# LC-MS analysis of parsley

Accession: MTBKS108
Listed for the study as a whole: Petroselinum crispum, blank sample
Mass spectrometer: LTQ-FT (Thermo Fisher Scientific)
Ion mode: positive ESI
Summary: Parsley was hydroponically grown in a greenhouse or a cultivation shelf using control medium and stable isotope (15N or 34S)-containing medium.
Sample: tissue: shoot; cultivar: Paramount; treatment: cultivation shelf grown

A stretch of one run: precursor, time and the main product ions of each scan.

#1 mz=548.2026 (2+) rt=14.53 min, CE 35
286.277 27
296.504 26
297.534 31
309.261 24
345.078 29
362.375 100
371.405 42
443.457 31
480.582 28
488.066 25
503.592 42
528.918 42
530.079 54
531.369 26

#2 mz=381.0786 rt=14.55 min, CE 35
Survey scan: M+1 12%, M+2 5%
162.126 6
179.157 9
200.997 69
218.988 100
247.169 10
251.213 11
252.296 7
290.802 15
319.177 7
333.108 8
335.079 17
337.038 16
345.137 13
363.089 75

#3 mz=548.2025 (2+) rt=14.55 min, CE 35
296.533 27
297.427 42
298.449 38
309.358 33
310.446 37
340.234 44
362.407 100
376.018 50
414.968 29
430.563 48
449.696 38
457.514 37
474.502 26
530.313 61

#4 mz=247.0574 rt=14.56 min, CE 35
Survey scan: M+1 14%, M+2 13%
83.940 6
147.159 4
153.116 6
156.119 9
172.004 12
173.040 11
176.132 8
183.968 9
186.951 6
201.112 16
214.927 5
219.087 8
228.197 32
229.051 100

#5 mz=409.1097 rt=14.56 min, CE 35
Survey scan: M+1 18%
216.989 6
248.959 7
260.946 17
263.025 13
273.001 7
290.967 12
303.065 11
304.055 9
304.867 28
306.962 7
319.107 14
320.959 9
363.052 27
390.975 100

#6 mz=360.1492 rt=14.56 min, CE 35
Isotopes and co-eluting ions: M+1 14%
126.988 6
162.938 8
179.947 6
197.996 7
259.019 4
276.893 5
288.900 18
306.922 10
323.365 4
324.236 9
324.911 100
341.410 10
342.258 10
342.859 64

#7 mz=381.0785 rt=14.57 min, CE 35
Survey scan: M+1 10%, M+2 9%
178.954 12
200.905 82
219.004 100
233.050 5
234.142 7
245.127 5
247.273 8
251.004 12
291.073 9
319.162 17
336.335 19
337.185 7
344.967 33
363.268 56

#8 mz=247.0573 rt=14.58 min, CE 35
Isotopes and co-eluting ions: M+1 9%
99.126 3
117.115 3
131.089 4
156.105 15
170.959 8
187.060 5
187.809 3
199.090 7
201.034 20
203.037 5
210.077 4
211.168 8
218.908 3
229.077 100

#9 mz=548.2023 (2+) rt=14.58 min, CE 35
280.939 22
281.600 20
309.588 46
340.233 24
362.653 44
376.890 48
386.077 37
443.751 45
450.135 19
466.946 37
471.308 25
485.547 23
503.190 25
530.044 100

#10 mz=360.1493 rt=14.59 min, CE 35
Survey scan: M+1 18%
127.019 4
179.989 9
198.063 6
258.069 4
258.875 6
270.123 4
276.196 8
288.920 21
302.151 5
324.314 23
325.000 100
341.325 25
342.261 36
342.923 67

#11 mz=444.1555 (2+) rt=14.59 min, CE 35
236.000 4
296.080 1
316.975 3
339.993 100
340.999 1
398.126 2
425.038 3
471.191 8

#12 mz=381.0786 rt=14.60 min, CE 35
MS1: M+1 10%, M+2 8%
162.065 12
200.948 82
219.065 100
220.195 12
234.261 5
251.089 43
291.062 11
306.072 5
319.056 22
335.104 10
337.143 11
344.767 17
349.151 11
363.160 89

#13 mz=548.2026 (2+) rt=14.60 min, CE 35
309.120 47
340.188 30
362.543 100
363.144 28
376.493 28
391.333 30
400.226 45
450.234 57
459.491 33
466.642 42
485.117 27
502.940 38
530.244 74
852.409 39

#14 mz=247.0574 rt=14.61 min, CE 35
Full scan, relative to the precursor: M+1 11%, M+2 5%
127.130 5
138.966 4
146.884 5
156.082 6
168.829 4
171.078 5
172.074 8
173.054 11
187.034 4
201.081 21
205.065 4
219.165 16
223.962 8
229.142 100

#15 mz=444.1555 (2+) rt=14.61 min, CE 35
236.050 3
317.084 4
340.007 100
340.728 3
398.147 2
425.134 3
471.075 7

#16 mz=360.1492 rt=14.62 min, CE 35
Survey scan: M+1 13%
180.159 9
198.167 6
257.960 6
259.060 5
264.758 6
271.973 6
276.212 7
288.982 10
301.969 6
306.799 8
324.249 30
324.942 100
342.343 34
343.046 57

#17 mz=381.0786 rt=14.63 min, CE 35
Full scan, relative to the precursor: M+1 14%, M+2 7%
179.067 17
184.083 8
201.047 100
219.088 70
233.166 7
246.925 11
251.190 15
274.883 7
300.129 7
305.245 14
336.109 11
337.075 9
345.030 16
363.167 65

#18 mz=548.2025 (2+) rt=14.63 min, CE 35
281.659 17
309.058 39
340.058 15
362.657 45
372.068 12
377.291 14
390.105 14
428.357 24
443.187 24
458.152 30
499.363 33
503.249 12
529.957 100
538.686 15

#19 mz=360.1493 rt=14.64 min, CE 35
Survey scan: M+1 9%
127.020 4
144.926 6
163.022 4
180.069 7
197.988 10
258.891 5
277.158 2
289.067 15
306.787 17
324.255 14
324.892 100
341.350 6
342.200 18
342.930 70

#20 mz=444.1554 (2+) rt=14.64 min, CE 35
213.062 1
236.034 4
317.054 4
340.016 100
340.701 6
398.129 1
425.158 2
471.115 6

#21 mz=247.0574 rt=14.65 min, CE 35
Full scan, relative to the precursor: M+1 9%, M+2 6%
138.940 7
156.164 8
159.009 10
169.038 11
172.069 9
173.036 15
177.006 5
180.027 11
187.105 13
199.146 5
201.146 35
217.209 7
219.206 8
229.171 100

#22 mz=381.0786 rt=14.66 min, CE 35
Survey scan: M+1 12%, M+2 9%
178.996 14
200.973 100
219.000 97
233.205 5
251.111 23
262.914 6
273.155 4
276.955 8
305.109 9
319.156 9
334.295 5
337.173 15
345.000 14
363.180 81

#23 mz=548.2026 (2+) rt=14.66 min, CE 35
217.790 35
296.512 100
298.481 29
309.201 68
362.209 78
376.782 46
398.088 47
410.185 61
430.566 37
438.677 55
443.998 30
450.201 33
529.440 86
717.047 39

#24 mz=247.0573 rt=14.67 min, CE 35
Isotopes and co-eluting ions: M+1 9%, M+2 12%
154.019 5
156.129 10
166.979 9
169.152 12
172.094 5
173.015 15
187.191 14
198.148 4
199.256 9
200.992 13
210.773 7
219.056 5
228.115 24
229.105 100

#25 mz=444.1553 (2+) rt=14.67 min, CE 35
162.887 1
208.888 1
213.126 1
236.126 4
316.947 2
339.985 100
340.739 3
425.083 3
471.166 7

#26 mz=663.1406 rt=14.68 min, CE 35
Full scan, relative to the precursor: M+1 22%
215.040 4
321.051 9
323.251 5
350.922 3
440.970 3
442.841 3
455.102 100
471.143 8
472.825 3
479.223 4
501.140 6
516.386 3
631.244 5
645.198 7

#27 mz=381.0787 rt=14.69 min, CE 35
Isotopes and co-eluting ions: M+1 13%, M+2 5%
179.176 14
201.031 75
219.165 63
245.054 7
251.165 21
290.889 7
304.996 16
318.939 11
336.187 16
337.053 10
344.041 5
345.293 6
349.212 7
363.021 100

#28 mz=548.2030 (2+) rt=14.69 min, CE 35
177.022 84
262.827 25
298.547 76
339.391 30
345.297 24
376.398 52
385.156 34
386.112 58
389.352 29
415.398 23
450.016 100
503.064 29
512.100 35
529.775 48

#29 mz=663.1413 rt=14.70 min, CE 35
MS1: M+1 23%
276.921 3
287.256 3
321.194 6
436.983 16
455.024 100
471.029 7
478.917 4
500.936 3
516.137 2
564.998 6
607.394 3
608.846 4
630.721 4
644.407 5

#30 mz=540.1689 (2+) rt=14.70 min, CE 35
336.122 28
367.560 23
369.056 24
378.095 30
405.952 37
411.166 36
426.372 39
442.092 55
443.649 26
449.939 100
494.114 24
521.843 80
736.761 32
814.271 23

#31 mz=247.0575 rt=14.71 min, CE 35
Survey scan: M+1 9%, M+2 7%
99.971 4
130.064 7
151.115 4
154.061 4
156.116 13
169.118 4
174.961 6
186.956 7
199.207 4
201.122 18
214.804 4
219.031 7
228.157 8
229.097 100

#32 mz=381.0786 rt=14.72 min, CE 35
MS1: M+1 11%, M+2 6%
178.948 10
200.924 93
218.921 100
247.123 15
251.125 38
277.086 19
305.275 18
305.928 5
319.149 21
336.102 19
337.253 11
345.014 13
362.401 6
363.141 96

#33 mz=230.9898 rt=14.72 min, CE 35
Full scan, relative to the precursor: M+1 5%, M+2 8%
123.064 14
140.139 42
140.994 13
143.061 11
146.928 10
170.854 17
182.932 13
184.927 15
187.118 22
194.995 13
203.195 17
210.043 20
212.201 100
212.924 19

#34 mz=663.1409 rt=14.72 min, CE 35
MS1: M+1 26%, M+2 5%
199.895 4
245.274 6
287.068 9
321.055 6
419.193 7
437.135 14
455.143 100
470.918 18
479.150 7
499.259 5
521.538 4
530.568 4
544.543 5
609.202 4

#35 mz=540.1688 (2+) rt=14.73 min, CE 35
258.000 48
336.208 51
363.138 36
368.936 60
378.216 58
387.096 68
394.611 34
411.161 100
440.015 46
447.062 47
494.054 38
521.708 97
523.465 45
662.072 74

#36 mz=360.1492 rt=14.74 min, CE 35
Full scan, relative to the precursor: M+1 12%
126.941 5
144.925 4
162.924 7
179.987 6
198.001 5
258.827 5
277.077 2
288.906 18
306.293 5
307.041 11
324.011 14
324.864 100
341.199 5
342.784 79

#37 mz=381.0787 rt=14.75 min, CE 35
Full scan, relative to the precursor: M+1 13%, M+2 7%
200.953 71
219.001 100
233.172 8
251.142 18
275.003 5
291.119 5
318.978 11
320.377 6
335.945 13
337.021 17
344.926 8
348.693 6
362.418 20
363.061 100

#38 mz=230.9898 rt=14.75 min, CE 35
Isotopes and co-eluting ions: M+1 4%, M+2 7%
73.964 14
111.069 9
112.974 7
132.174 13
140.137 72
142.172 6
148.987 15
155.176 11
183.117 33
185.157 50
203.074 32
212.222 100
213.179 75

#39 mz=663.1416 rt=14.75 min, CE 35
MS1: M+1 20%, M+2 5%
289.141 3
320.124 3
351.423 3
384.361 4
393.115 3
455.034 100
471.219 5
500.841 6
529.076 7
530.497 6
565.279 6
617.348 3
618.847 3
644.137 2

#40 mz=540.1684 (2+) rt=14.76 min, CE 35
336.203 31
348.213 62
362.782 72
369.217 31
375.714 37
398.246 39
400.505 41
435.436 45
442.019 66
450.150 100
459.051 32
505.372 67
521.421 42
522.260 35

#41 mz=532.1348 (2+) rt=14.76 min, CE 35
356.113 39
398.143 77
400.187 33
427.438 41
439.039 48
445.193 29
452.896 29
454.976 47
468.165 31
471.857 31
488.307 34
513.920 88
514.758 100
646.804 71

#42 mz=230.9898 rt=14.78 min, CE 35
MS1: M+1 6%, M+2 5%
133.096 13
140.129 22
141.167 13
141.843 7
159.013 8
167.022 33
175.030 8
184.899 16
186.872 29
195.184 20
201.135 23
203.008 17
212.063 40
213.204 100

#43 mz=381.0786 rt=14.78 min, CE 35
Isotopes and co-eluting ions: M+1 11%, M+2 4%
161.999 11
173.147 6
178.898 22
201.032 91
219.022 91
251.015 23
257.035 6
275.318 5
305.022 8
334.198 10
336.093 14
336.904 11
344.756 6
363.150 100

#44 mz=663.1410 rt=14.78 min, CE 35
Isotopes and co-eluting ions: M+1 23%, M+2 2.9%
262.887 4
321.174 16
356.061 3
397.287 5
410.947 3
436.970 5
455.160 100
496.144 7
514.486 5
527.585 3
534.151 2
579.296 6
630.161 5
644.585 7

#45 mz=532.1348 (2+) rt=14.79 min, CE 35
339.168 53
351.720 64
369.027 39
385.086 37
397.925 91
399.162 100
429.373 42
445.087 62
450.090 59
645.291 96
645.935 40
646.818 36
662.277 36
881.895 41

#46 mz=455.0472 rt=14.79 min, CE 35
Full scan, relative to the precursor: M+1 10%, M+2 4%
263.062 2
303.136 1
307.075 3
319.068 3
320.979 2
323.087 1
349.114 16
351.091 3
367.103 2
390.990 1
393.047 6
409.154 2
419.159 11
437.011 100

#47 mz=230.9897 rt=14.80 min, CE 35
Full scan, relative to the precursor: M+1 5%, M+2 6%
84.092 15
133.145 4
138.902 14
141.038 22
142.143 15
143.179 10
148.192 12
171.162 12
212.189 100
213.031 62

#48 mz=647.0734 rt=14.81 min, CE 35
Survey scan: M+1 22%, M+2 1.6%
421.080 8
437.186 2
438.383 6
439.143 100
454.086 2
455.090 48

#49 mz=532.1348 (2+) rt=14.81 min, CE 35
339.197 61
362.461 49
388.164 51
397.251 45
416.467 49
438.977 77
444.989 43
496.402 91
503.509 60
513.998 100
514.620 52
644.579 67
646.630 81
662.987 61

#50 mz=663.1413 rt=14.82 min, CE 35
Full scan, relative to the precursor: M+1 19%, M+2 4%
277.253 3
320.938 7
426.962 4
436.249 3
437.245 8
444.452 2
455.131 100
481.301 3
498.312 3
559.187 5
565.029 5
588.334 12
627.045 2
645.070 10

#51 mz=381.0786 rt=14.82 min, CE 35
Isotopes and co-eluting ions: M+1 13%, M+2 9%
161.948 7
178.973 13
201.053 63
219.154 100
247.262 6
251.070 38
275.037 17
305.109 11
319.060 7
334.787 6
337.188 14
344.980 27
362.123 16
363.078 87

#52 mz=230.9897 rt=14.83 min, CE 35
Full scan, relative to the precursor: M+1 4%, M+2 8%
83.995 36
98.892 10
127.004 12
140.071 41
142.913 25
161.161 5
168.996 6
172.197 9
188.788 7
203.035 11
212.188 100
213.141 81

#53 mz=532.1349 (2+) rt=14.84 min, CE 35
282.226 55
296.231 21
307.151 24
321.220 32
336.941 20
397.878 20
423.303 22
457.471 21
496.402 63
513.876 100
624.923 19
645.079 72
646.224 19
647.237 20

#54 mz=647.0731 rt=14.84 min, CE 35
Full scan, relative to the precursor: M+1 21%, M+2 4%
305.052 1
421.073 8
437.143 4
439.073 100
452.944 1
455.248 43

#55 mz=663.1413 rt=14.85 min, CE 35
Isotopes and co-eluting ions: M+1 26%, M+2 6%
245.283 10
263.083 7
305.353 13
349.320 9
455.097 100
470.832 35
494.261 11
558.889 12
590.119 7
603.013 28
627.363 14
645.161 25

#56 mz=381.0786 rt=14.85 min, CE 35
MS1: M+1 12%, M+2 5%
179.089 7
200.967 59
213.133 6
218.944 57
235.126 8
245.246 7
251.113 29
275.073 13
281.122 6
290.160 5
336.952 27
345.149 6
363.035 100
371.739 4

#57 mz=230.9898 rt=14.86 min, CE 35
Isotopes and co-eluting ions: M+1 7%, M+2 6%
108.904 25
111.134 13
141.042 11
183.133 6
187.035 20
195.174 9
203.171 5
212.087 100
213.189 34

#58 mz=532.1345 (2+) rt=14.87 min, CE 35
209.963 21
229.035 20
246.935 47
282.495 26
307.247 20
340.107 22
358.248 27
369.107 27
371.699 22
397.274 36
469.298 23
514.320 100
662.980 32
854.456 29

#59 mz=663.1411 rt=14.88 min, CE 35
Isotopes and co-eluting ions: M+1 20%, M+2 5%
297.974 2
306.875 2
422.178 14
436.771 6
455.099 100
470.856 4
498.277 2
545.996 4
644.543 17

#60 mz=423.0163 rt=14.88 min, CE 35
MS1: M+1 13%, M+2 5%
215.071 35
231.028 22
260.009 3
317.170 19
318.300 1
319.134 2
361.214 7
379.140 1
385.908 1
387.197 19
405.099 100

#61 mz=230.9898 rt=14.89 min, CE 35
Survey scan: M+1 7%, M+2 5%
98.014 34
98.904 15
141.009 38
175.182 17
184.972 20
195.190 35
203.167 26
212.100 100
213.222 54

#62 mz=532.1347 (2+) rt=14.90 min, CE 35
269.089 65
282.590 78
286.873 53
306.726 75
325.406 37
335.321 50
364.970 42
400.168 52
470.321 54
473.436 57
500.866 50
514.246 100
644.472 94
646.827 38

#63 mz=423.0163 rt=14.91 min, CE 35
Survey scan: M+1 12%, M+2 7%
215.047 41
230.982 30
243.048 1
259.996 4
261.036 1
305.957 1
317.152 21
319.041 2
335.054 2
343.131 2
361.164 6
379.110 2
387.098 16
405.106 100

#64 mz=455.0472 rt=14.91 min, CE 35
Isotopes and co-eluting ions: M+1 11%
263.053 2
303.025 1
307.030 3
319.034 2
320.981 2
323.011 1
349.072 15
351.152 3
367.154 1
391.067 1
393.016 6
409.131 2
419.021 10
437.050 100

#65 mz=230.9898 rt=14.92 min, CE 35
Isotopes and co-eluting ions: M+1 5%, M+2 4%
97.918 6
113.066 6
140.144 25
145.092 7
168.903 7
185.032 8
189.134 17
190.149 8
212.195 84
213.209 100

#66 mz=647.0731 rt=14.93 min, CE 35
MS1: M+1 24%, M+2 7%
305.014 1
332.977 1
420.477 1
421.122 7
436.510 2
437.192 3
439.031 100
454.469 6
455.174 51

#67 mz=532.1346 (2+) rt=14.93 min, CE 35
306.942 49
370.828 29
396.880 30
397.994 53
450.727 31
486.060 63
488.261 46
513.660 37
514.521 51
645.086 26
646.096 36
646.917 100
662.614 36
721.277 25

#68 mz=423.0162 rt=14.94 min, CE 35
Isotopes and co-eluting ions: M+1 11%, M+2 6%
214.097 4
215.160 44
231.006 27
260.156 4
317.204 17
318.240 1
335.141 1
342.997 2
358.820 1
361.154 8
379.284 2
387.151 21
404.085 2
405.173 100

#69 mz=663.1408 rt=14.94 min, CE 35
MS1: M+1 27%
269.167 3
321.039 3
414.863 7
437.009 8
455.083 100
470.286 9
472.419 5
480.266 2
572.430 4
631.306 6
644.992 14

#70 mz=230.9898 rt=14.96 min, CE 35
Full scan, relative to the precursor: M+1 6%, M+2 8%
115.989 14
133.041 29
135.111 9
203.215 34
207.109 32
212.154 60
213.077 100
215.950 9

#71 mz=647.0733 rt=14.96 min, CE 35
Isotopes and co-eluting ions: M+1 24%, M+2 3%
377.056 1
393.253 1
420.956 6
437.014 4
439.051 100
455.009 51

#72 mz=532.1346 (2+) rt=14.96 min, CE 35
282.291 61
288.995 26
340.442 46
361.179 36
364.883 45
370.764 29
395.305 29
410.335 33
433.948 55
473.116 28
486.555 97
514.211 100
631.888 99
646.708 63

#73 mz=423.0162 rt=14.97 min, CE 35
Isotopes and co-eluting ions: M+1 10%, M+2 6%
215.057 33
231.067 27
259.968 4
275.035 1
306.101 1
317.139 18
318.364 2
319.122 2
335.050 2
360.023 2
361.072 8
379.065 1
387.192 19
405.201 100

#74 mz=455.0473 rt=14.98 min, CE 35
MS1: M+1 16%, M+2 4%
263.017 2
307.001 3
318.970 3
321.064 3
323.016 1
349.110 16
350.997 3
366.978 2
391.066 2
393.148 7
409.137 2
419.109 11
437.046 100

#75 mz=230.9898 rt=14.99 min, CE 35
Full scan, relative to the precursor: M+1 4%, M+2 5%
125.169 34
139.866 100
169.216 32
178.851 16
184.997 29
195.167 30
198.851 7
203.134 19
212.203 94
213.096 89

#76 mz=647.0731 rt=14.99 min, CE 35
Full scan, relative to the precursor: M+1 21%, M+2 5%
304.976 1
332.989 1
403.179 1
421.065 10
436.980 4
438.973 100
455.063 50

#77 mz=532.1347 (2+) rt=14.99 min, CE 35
255.056 66
282.432 36
339.094 27
339.996 60
426.297 32
427.554 41
434.061 38
450.575 34
513.116 39
513.822 32
646.404 100
647.076 44
854.287 41
854.943 27

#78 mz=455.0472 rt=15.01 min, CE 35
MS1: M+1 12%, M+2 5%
263.058 2
303.118 1
307.075 3
318.975 3
320.962 2
323.130 1
349.128 18
351.147 3
367.059 1
391.026 2
393.175 6
409.137 2
419.052 11
437.033 100

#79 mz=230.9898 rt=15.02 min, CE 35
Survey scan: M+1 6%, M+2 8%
127.062 18
141.135 7
143.038 36
170.212 11
174.958 16
203.153 12
207.030 9
212.094 100

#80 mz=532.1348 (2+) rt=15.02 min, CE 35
208.882 60
306.988 48
323.719 31
347.360 30
398.231 38
426.122 40
435.586 36
439.171 30
453.070 39
514.121 100
644.649 65
646.338 36
647.056 57
853.682 40

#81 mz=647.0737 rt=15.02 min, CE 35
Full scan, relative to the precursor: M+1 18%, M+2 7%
333.020 1
421.101 7
437.126 2
438.975 100
455.174 46

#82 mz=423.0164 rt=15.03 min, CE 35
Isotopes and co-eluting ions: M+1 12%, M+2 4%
214.242 4
215.101 37
231.075 23
260.105 4
274.957 2
305.893 2
317.189 17
318.263 2
335.023 1
343.103 1
361.104 6
379.208 1
387.092 21
405.132 100

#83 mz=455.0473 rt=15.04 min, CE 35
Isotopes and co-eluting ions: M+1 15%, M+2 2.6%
262.995 2
307.085 2
318.985 3
321.105 2
323.113 1
349.083 16
351.065 3
366.985 2
391.030 2
393.096 7
409.067 2
419.045 12
437.071 100

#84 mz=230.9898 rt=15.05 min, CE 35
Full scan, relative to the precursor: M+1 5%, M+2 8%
146.926 28
150.919 13
167.019 25
170.957 11
183.151 100
185.051 13
199.886 11
212.239 54
213.102 57

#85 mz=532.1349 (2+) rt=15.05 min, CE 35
296.835 31
335.444 33
398.055 100
413.030 42
431.370 33
442.371 68
449.791 30
457.263 27
476.620 47
496.230 25
497.240 28
514.258 82
646.521 79
854.171 29

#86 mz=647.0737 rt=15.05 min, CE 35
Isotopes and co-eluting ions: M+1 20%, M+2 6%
376.981 1
421.015 8
437.026 3
439.008 100
454.442 3
455.053 51

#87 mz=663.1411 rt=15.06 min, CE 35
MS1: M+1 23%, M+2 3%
321.180 4
325.078 6
349.219 5
351.084 7
365.049 5
414.972 8
419.173 2
455.171 100
479.194 6
488.161 11
602.039 7
645.425 5

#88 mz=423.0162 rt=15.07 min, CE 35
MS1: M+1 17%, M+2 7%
171.009 1
214.215 5
215.054 40
230.926 20
260.120 5
288.987 1
305.989 1
317.133 17
319.185 2
360.940 9
379.145 2
387.117 21
404.074 3
405.157 100

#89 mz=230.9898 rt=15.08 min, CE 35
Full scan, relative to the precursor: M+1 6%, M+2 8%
121.027 9
131.855 10
161.170 22
163.817 9
212.118 100
213.038 34
213.973 13

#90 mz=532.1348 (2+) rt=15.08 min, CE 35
203.290 23
306.958 46
323.144 42
340.235 48
369.854 31
382.659 34
427.930 32
455.196 31
473.088 65
496.106 68
514.079 100
646.065 53
646.957 81
662.808 57

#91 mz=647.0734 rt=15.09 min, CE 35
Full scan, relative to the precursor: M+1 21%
403.041 2
421.115 6
437.227 2
439.020 100
454.423 4
455.144 46
